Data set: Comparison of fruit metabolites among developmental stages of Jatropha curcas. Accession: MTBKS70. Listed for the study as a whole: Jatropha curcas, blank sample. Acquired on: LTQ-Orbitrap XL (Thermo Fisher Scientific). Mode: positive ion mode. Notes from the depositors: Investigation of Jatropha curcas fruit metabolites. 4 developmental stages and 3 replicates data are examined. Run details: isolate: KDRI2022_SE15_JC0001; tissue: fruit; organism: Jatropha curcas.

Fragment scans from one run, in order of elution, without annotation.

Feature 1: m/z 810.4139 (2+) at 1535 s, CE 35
[
- 736.385 | 1.000
- 737.032 | 0.897
- 680.542 | 0.480
- 679.778 | 0.431
- 1164.444 | 0.307
- 666.039 | 0.225
- 801.732 | 0.197
- 1165.490 | 0.173
- 1065.437 | 0.153
- 788.563 | 0.133
- 723.091 | 0.130
- 722.347 | 0.119
- 1221.581 | 0.119
- 787.885 | 0.116
]

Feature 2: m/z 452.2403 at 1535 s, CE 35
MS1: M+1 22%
[
- 184.021 | 1.000
- 434.174 | 0.417
- 435.228 | 0.083
- 185.146 | 0.046
]

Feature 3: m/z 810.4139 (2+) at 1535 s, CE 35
[
- 736.924 | 1.000
- 802.220 | 0.445
- 680.387 | 0.355
- 1165.496 | 0.137
- 1164.643 | 0.121
- 666.162 | 0.121
- 723.047 | 0.121
- 788.304 | 0.117
- 679.771 | 0.102
- 681.091 | 0.100
- 1066.452 | 0.073
- 1222.508 | 0.067
- 803.138 | 0.067
- 789.104 | 0.053
]

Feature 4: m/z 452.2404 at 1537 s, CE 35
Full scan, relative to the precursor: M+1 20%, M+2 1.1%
[
- 184.020 | 1.000
- 434.225 | 0.421
- 435.349 | 0.082
- 185.100 | 0.041
]

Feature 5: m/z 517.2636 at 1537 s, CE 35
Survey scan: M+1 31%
[
- 211.114 | 1.000
- 481.105 | 0.518
- 499.051 | 0.242
- 175.138 | 0.147
- 193.115 | 0.128
- 463.271 | 0.060
- 498.310 | 0.057
- 480.446 | 0.051
]

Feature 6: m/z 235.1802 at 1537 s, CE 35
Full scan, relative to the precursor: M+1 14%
[
- 166.132 | 1.000
- 86.044 | 0.965
- 87.062 | 0.476
- 151.141 | 0.110
- 221.147 | 0.034
]

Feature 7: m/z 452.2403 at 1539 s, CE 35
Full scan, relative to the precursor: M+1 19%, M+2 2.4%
[
- 184.060 | 1.000
- 434.266 | 0.436
- 435.228 | 0.078
- 185.031 | 0.046
- 433.296 | 0.041
]

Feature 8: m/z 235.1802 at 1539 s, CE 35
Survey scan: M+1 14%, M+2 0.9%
[
- 86.049 | 1.000
- 166.093 | 0.104
- 87.058 | 0.059
]

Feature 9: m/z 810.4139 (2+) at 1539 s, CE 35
[
- 736.665 | 1.000
- 680.122 | 0.501
- 801.880 | 0.355
- 802.525 | 0.292
- 737.550 | 0.223
- 1165.492 | 0.182
- 666.291 | 0.173
- 1164.428 | 0.163
- 788.649 | 0.142
- 680.993 | 0.132
- 722.660 | 0.117
- 1222.461 | 0.073
- 1221.486 | 0.070
- 1066.409 | 0.068
]

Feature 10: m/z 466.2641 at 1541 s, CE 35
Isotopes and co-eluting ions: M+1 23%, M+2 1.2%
[
- 294.838 | 1.000
- 258.887 | 0.350
- 276.857 | 0.175
- 241.085 | 0.086
- 163.042 | 0.084
- 217.066 | 0.077
- 329.988 | 0.073
- 144.978 | 0.058
- 312.877 | 0.051
- 137.099 | 0.049
- 222.923 | 0.031
- 317.264 | 0.030
]

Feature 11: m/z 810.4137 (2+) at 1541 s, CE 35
[
- 736.389 | 1.000
- 737.051 | 0.938
- 680.602 | 0.575
- 801.803 | 0.451
- 679.786 | 0.449
- 1164.449 | 0.299
- 788.079 | 0.225
- 1165.510 | 0.186
- 722.389 | 0.154
- 665.789 | 0.130
- 1065.500 | 0.125
- 1221.462 | 0.124
- 723.170 | 0.121
- 793.524 | 0.118
]

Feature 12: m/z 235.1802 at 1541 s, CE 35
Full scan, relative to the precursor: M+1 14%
[
- 166.056 | 1.000
- 86.044 | 0.964
- 87.065 | 0.493
- 151.075 | 0.115
- 221.122 | 0.041
]
